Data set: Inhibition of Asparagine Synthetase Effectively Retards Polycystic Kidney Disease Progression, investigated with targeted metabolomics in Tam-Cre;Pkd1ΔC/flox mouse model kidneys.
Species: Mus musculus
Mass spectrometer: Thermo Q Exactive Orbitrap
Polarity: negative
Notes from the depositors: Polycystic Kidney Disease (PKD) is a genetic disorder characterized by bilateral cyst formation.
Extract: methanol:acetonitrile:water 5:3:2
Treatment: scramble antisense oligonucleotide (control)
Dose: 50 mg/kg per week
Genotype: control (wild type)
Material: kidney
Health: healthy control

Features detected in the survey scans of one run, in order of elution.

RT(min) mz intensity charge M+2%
3.75 885.550 1.8e5 1 -
3.75 72.993 1.8e5 - -
3.75 90.059 1.7e5 - -
3.75 808.513 1.7e5 1 -
3.75 806.498 1.6e5 - -
3.75 760.513 1.6e5 - -
3.75 185.082 1.5e5 - -
3.75 383.317 1.5e5 - -
3.75 419.320 1.5e5 - -
3.75 714.508 1.4e5 - -
3.75 900.506 1.4e5 - -
3.75 203.092 1.4e5 - -
3.75 760.492 1.3e5 1 -
3.75 168.034 1.3e5 - -
3.75 193.028 1.3e5 - -
3.75 878.591 1.3e5 1 -
3.75 736.492 1.1e5 - -
3.75 315.145 1.0e5 - -
3.75 124.007 1.0e5 - -
3.75 922.491 9.4e4 - -
3.75 819.551 9.1e4 - -
3.75 97.328 9.1e4 - -
3.75 241.108 9.1e4 - -
3.75 125.900 8.8e4 - -
3.75 210.008 8.7e4 - -
3.75 175.933 8.2e4 - -
3.75 287.114 8.2e4 - -
3.75 329.124 7.8e4 - -
3.75 201.040 7.7e4 - -
3.75 123.984 7.0e4 - -
3.75 314.078 6.9e4 - -
3.75 303.145 6.5e4 - -
3.75 160.062 6.3e4 - -
3.75 854.592 5.5e5 1 18
3.75 75.009 3.4e5 - -
3.75 820.564 2.3e5 1 49
3.75 617.482 2.1e5 1 -
3.75 165.041 1.9e5 - -
3.75 121.030 1.8e5 - -
3.75 116.035 1.7e5 - -
3.75 217.108 1.1e5 - -
3.75 524.278 9.7e4 - -
3.75 170.046 9.4e4 - -
3.75 792.576 9.3e4 - -
3.75 888.575 8.5e4 - -
3.75 87.020 7.9e4 - -
3.75 169.051 7.5e4 - -
3.75 182.013 7.4e4 - -
3.75 547.422 7.2e4 - -
3.75 82.057 6.5e4 - -
3.75 770.513 6.3e4 - -
3.75 84.947 6.1e4 - -
3.75 826.597 6.0e4 - -
3.76 864.576 7.0e5 1 -
3.76 792.531 3.7e5 1 24
3.76 828.576 3.1e5 1 -
3.76 850.560 3.1e5 1 -
3.76 892.608 3.0e5 1 -
3.76 90.731 1.9e5 - -
3.76 134.047 1.7e5 - -
3.76 93.846 1.1e5 - -
3.76 858.622 9.3e4 - -
3.76 241.057 8.4e4 - -
3.76 378.294 7.9e4 - -
3.76 796.546 6.7e4 - -
3.76 199.098 6.6e4 - -
3.76 862.560 6.6e4 - -
3.76 227.129 6.5e4 - -
3.76 759.566 4.5e5 1 -
3.76 877.216 1.1e5 1 68
3.76 528.273 1.0e5 - -
3.76 90.843 8.6e4 - -
3.76 389.273 7.9e4 - -
3.77 422.328 2.2e5 1 -
3.77 654.341 1.3e5 - -
3.77 582.378 1.1e5 1 -
3.77 352.202 7.5e4 - -
3.77 160.936 5.0e5 - -
3.77 127.001 4.4e5 - -
3.77 436.343 3.9e5 1 -
3.77 119.035 2.0e5 - -
3.77 187.098 1.8e5 - -
3.77 745.550 1.4e5 1 -
3.77 500.278 7.4e4 - -
3.78 153.869 1.6e5 - -
3.78 347.003 1.2e5 - -
3.78 155.866 9.0e4 - -
3.78 123.902 1.9e5 - -
3.78 554.346 1.5e5 1 -
3.78 217.003 1.0e5 - -
3.78 236.971 9.8e4 - -
3.78 144.923 9.7e4 - -
3.78 316.117 6.0e4 - -
3.78 78.919 5.0e5 - -
3.78 588.331 3.0e5 1 -
3.78 234.976 3.0e5 - -
3.78 156.991 1.9e5 - -
3.78 201.026 1.6e5 - -
3.78 235.974 9.1e4 - -
3.78 125.900 8.4e4 - -
3.78 215.129 6.7e4 - -
3.79 626.346 7.1e5 1 -
3.79 171.103 2.9e5 - -
3.79 612.331 2.4e5 1 -
3.79 162.931 2.2e5 - -
3.79 568.362 2.2e5 1 -
3.79 484.364 9.4e4 1 -
3.79 173.118 7.5e4 - -
3.79 343.995 6.1e4 - -
3.79 242.176 2.1e5 - -
3.79 201.893 1.7e5 - -
3.79 185.118 8.9e4 - -
3.79 429.213 8.4e4 - -
3.79 243.160 8.1e4 - -
3.80 278.870 6.8e5 - -
3.80 122.970 5.7e5 - -
3.80 96.960 5.0e5 - -
3.80 418.810 2.6e5 - -
3.80 416.814 2.3e5 - -
3.80 238.912 2.3e5 - -
3.80 280.866 2.2e5 - -
3.80 240.908 2.0e5 - -
3.80 320.880 1.4e5 - -
3.80 279.870 1.3e5 - -
3.80 133.014 1.3e5 - -
3.80 180.941 1.2e5 - -
3.80 436.821 1.0e5 - -
3.80 526.315 7.1e4 - -
3.80 301.907 6.7e4 - -
3.80 277.874 4.7e5 - -
3.80 356.848 4.3e5 1 43
3.80 354.852 3.6e5 1 -
3.80 213.150 1.9e5 - -
3.80 281.249 1.7e5 - -
3.80 178.945 1.5e5 - -
3.80 176.949 1.3e5 - -
3.80 96.976 1.2e5 - -
3.80 236.916 1.1e5 - -
3.80 156.997 9.2e4 - -
3.80 311.169 7.7e4 - -
3.80 258.918 6.8e4 - -
3.80 290.903 6.8e4 - -
3.80 285.207 6.2e4 - -
3.80 514.673 6.0e4 - -
3.81 478.294 6.3e5 1 -
3.81 98.972 5.1e5 - -
3.81 191.020 3.9e5 1 -
3.81 199.897 2.7e5 - -
3.81 88.988 2.2e5 - -
3.81 316.890 1.8e5 1 52
3.81 592.326 1.0e5 - -
3.81 352.856 8.2e4 - -
3.81 395.055 6.4e4 - -
3.81 160.893 2.0e5 - -
3.81 295.130 1.4e5 1 -
3.81 630.341 1.1e5 1 -
3.81 204.904 6.7e4 - -
3.81 158.993 6.2e4 - -
3.81 575.104 5.9e4 - -
3.82 162.893 3.3e5 - -
3.82 482.349 3.1e5 1 -
3.82 172.958 1.7e5 - -
3.82 274.879 1.6e5 - -
3.82 164.896 1.3e5 - -
3.82 468.333 1.1e5 1 -
3.82 161.894 1.1e5 - -
3.82 143.108 7.3e4 - -
3.82 279.233 4.5e5 1 -
3.82 157.123 3.6e5 1 -
3.82 159.894 1.8e5 - -
3.82 156.895 1.7e5 - -
3.82 238.870 1.6e5 - -
3.82 237.871 1.3e5 - -
3.82 197.901 1.2e5 - -
3.82 234.872 1.2e5 - -
3.82 158.893 1.1e5 - -
3.82 818.556 1.0e5 1 -
3.82 242.873 9.0e4 - -
3.83 594.341 4.6e5 1 -
3.83 236.870 8.6e4 - -
3.83 171.139 2.7e5 - -
3.83 240.871 2.1e5 - -
3.83 271.228 6.6e4 - -
3.83 608.357 3.8e5 1 -
3.83 636.261 6.6e4 1 -
3.83 846.586 6.5e4 1 -
3.84 602.347 7.3e5 1 7
3.84 564.331 3.7e5 1 -
3.84 588.331 2.1e5 1 -
3.84 552.331 1.4e5 1 -
3.84 604.326 1.2e5 1 -
3.84 342.247 6.6e4 - -
3.84 634.373 3.1e5 1 -
3.84 580.326 2.5e5 1 -
3.84 378.241 1.4e5 1 -
3.84 269.212 6.8e4 - -
3.85 580.363 3.9e5 1 -
3.85 339.003 1.3e5 1 -
3.85 185.155 8.0e4 - -
3.85 239.871 7.9e4 - -
3.86 176.895 7.9e4 - -
3.86 648.388 1.5e5 1 -
3.87 96.970 2.2e5 - -
3.87 118.927 2.1e5 - -
3.87 89.024 2.4e5 - -
3.87 94.981 5.4e5 - -
3.87 192.911 2.7e5 - -
3.87 199.170 9.4e4 1 -
3.87 196.904 7.1e4 - -
3.88 272.883 5.7e5 - -
3.88 273.883 1.1e5 - -
3.88 89.024 2.3e5 - -
3.90 620.393 1.2e5 1 -
3.90 336.796 1.1e5 - -
3.90 272.820 7.1e4 - -
3.90 192.911 2.7e5 - -
3.90 594.341 1.7e5 1 -
3.90 218.852 1.6e5 - -
3.91 674.404 9.8e4 1 -
3.92 341.197 6.6e4 - -
3.92 80.917 4.6e5 - -
3.92 83.025 3.0e5 - -
3.92 106.041 2.8e5 - -
3.92 141.017 3.6e5 - -
3.92 296.829 2.5e5 - -
3.93 217.854 6.9e5 - -
3.93 196.895 6.7e4 - -
3.94 94.981 5.8e5 - -
3.94 118.927 2.0e5 - -
3.94 372.808 1.9e5 - -
3.95 214.859 3.1e5 - -
3.95 257.846 1.0e5 - -
3.95 293.837 6.3e4 - -
3.95 80.917 4.7e5 - -
3.96 94.981 5.6e5 - -
3.96 161.100 1.1e5 - -
3.97 136.892 4.8e5 - -
3.97 334.797 1.8e5 - -
3.97 342.798 1.2e5 1 -
3.97 121.030 8.7e4 - -
3.97 117.929 7.0e5 - -
3.97 234.820 8.9e4 - -
3.98 316.779 6.4e5 1 10
3.98 126.965 6.0e5 - -
3.98 292.837 3.7e5 - -
3.98 94.981 5.9e5 - -
3.98 340.796 3.0e5 - -
3.98 337.797 2.1e5 - -
3.98 338.795 2.1e5 - -
3.98 109.041 9.4e4 - -
3.98 297.829 6.6e4 - -
3.98 373.808 6.1e4 - -
3.99 394.756 7.3e4 - -
4.00 195.906 3.8e5 - -
4.00 339.796 1.4e5 - -
4.01 80.917 4.7e5 - -
4.01 114.934 2.7e5 - -
4.01 314.785 9.6e4 - -
4.01 256.846 3.7e5 - -
4.02 159.894 1.6e5 - -
4.03 126.965 5.6e5 - -
4.03 338.761 6.9e4 - -
4.04 121.030 7.6e4 - -
4.05 117.929 6.0e5 - -
4.05 126.965 5.9e5 - -
4.05 98.025 1.2e5 - -
4.06 164.896 1.0e5 - -
4.06 101.024 8.9e4 - -
4.07 114.934 2.5e5 - -
4.07 98.025 1.3e5 - -
4.08 117.929 5.3e5 - -
4.09 80.917 4.8e5 - -
4.09 121.030 8.5e4 - -
4.13 195.906 4.9e5 - -
4.13 244.875 6.4e4 - -
4.14 100.986 9.1e4 - -
4.14 127.001 5.6e5 1 -
4.14 99.006 3.2e5 1 -
4.14 352.945 7.1e4 - -
4.14 68.014 1.5e5 - -
4.14 246.981 1.1e5 - -
4.14 310.935 9.2e4 - -
4.14 162.960 8.9e4 - -
4.14 176.984 8.1e4 - -
4.14 376.907 6.1e4 - -
4.15 204.971 1.9e5 - -
4.15 181.009 1.4e5 - -
4.15 270.942 1.1e5 - -
4.15 121.030 8.5e4 - -
4.15 228.932 6.1e4 - -
4.16 286.974 8.1e4 - -
4.17 80.917 4.6e5 - -
4.18 89.024 2.0e5 - -
4.19 195.906 4.3e5 - -
4.19 106.041 5.3e5 - -
4.19 122.036 5.9e4 - -
4.21 107.025 5.9e4 - -
4.23 80.917 4.4e5 - -
4.24 121.030 8.2e4 - -
4.24 114.934 1.8e5 - -
4.26 109.041 2.3e5 1 -
4.26 95.025 1.1e5 - -
4.26 121.030 7.9e4 - -
4.28 94.981 3.6e5 - -
4.28 109.041 2.3e5 1 -
4.28 195.906 3.3e5 - -
4.29 74.025 2.6e5 - -
4.30 124.052 1.1e5 - -
4.31 107.025 6.1e4 - -
4.31 114.934 1.8e5 - -
4.31 121.030 7.4e4 - -
4.32 74.025 2.6e5 - -
4.32 113.036 1.0e5 - -
4.35 121.030 7.5e4 - -
4.36 75.009 1.6e5 - -
4.37 72.009 1.0e5 - -
4.38 80.917 4.5e5 - -
4.39 157.123 7.6e4 - -
4.40 195.906 3.0e5 - -
4.41 122.036 6.1e4 - -
4.41 117.929 3.3e5 - -
4.41 127.001 2.8e5 - -
4.41 98.025 2.6e5 - -
4.42 74.025 2.9e5 - -
4.42 97.041 2.2e5 - -
4.42 109.041 2.1e5 - -
4.43 127.001 2.8e5 - -
4.43 65.015 1.6e5 - -
4.43 121.030 8.5e4 - -
4.45 126.965 5.5e5 - -
4.46 72.009 1.3e5 - -
4.46 126.965 5.5e5 - -
4.47 121.030 7.7e4 - -
4.49 74.025 3.0e5 - -
4.49 72.009 1.3e5 - -
4.50 75.009 2.6e5 - -
4.50 89.024 2.0e5 - -
4.50 99.020 1.6e5 - -
4.50 94.981 3.0e5 - -
4.50 98.025 2.8e5 - -
4.52 68.014 3.3e5 - -
4.52 99.020 1.8e5 - -
4.52 65.015 1.5e5 1 -
4.53 78.919 4.5e5 - -
4.54 126.965 5.5e5 - -
4.54 109.041 1.9e5 - -
4.54 106.041 1.8e5 - -
4.54 121.030 9.2e4 - -
4.55 75.009 2.8e5 - -
4.55 85.004 1.3e5 - -
4.55 98.025 2.9e5 - -
4.55 89.024 2.0e5 - -
4.55 103.004 1.1e5 - -
4.55 117.929 3.3e5 - -
4.56 80.917 4.6e5 - -
4.56 115.051 3.1e5 - -
4.56 74.025 3.0e5 - -
4.57 126.965 5.6e5 - -
4.57 78.919 4.5e5 - -
4.58 80.917 4.6e5 - -
4.59 68.014 3.1e5 - -
4.59 75.009 2.8e5 - -
4.59 109.041 1.7e5 - -
4.59 134.895 3.8e5 - -
4.59 114.934 1.4e5 - -
4.60 126.965 5.4e5 - -
4.60 127.001 2.6e5 - -
4.61 80.917 4.5e5 - -
4.61 106.041 1.5e5 - -
4.61 121.030 8.5e4 - -
4.62 98.025 2.9e5 - -
4.63 85.004 1.3e5 - -
4.63 121.030 9.2e4 - -
4.64 74.025 3.1e5 - -
4.65 80.917 4.6e5 - -
4.65 109.041 1.8e5 - -
4.65 106.041 1.5e5 - -
4.65 107.025 6.3e4 - -
4.65 126.965 5.4e5 - -
4.65 75.009 3.2e5 - -
4.67 126.965 5.5e5 - -
4.67 127.001 2.4e5 - -
4.68 74.025 3.3e5 - -
4.68 195.906 2.3e5 - -
4.68 121.030 9.1e4 - -
4.69 75.009 3.4e5 - -
4.69 106.041 1.5e5 - -
4.70 109.041 1.6e5 - -
4.70 85.004 1.4e5 - -
4.72 80.917 4.6e5 - -
4.72 127.001 2.4e5 - -
4.73 85.004 1.4e5 - -
4.74 75.009 3.3e5 - -
4.74 103.004 1.1e5 - -
4.74 121.030 9.1e4 - -
4.74 89.024 2.0e5 - -
4.76 98.025 3.3e5 - -
4.77 74.025 3.2e5 - -
4.77 103.004 1.1e5 - -
4.77 116.035 1.0e5 - -
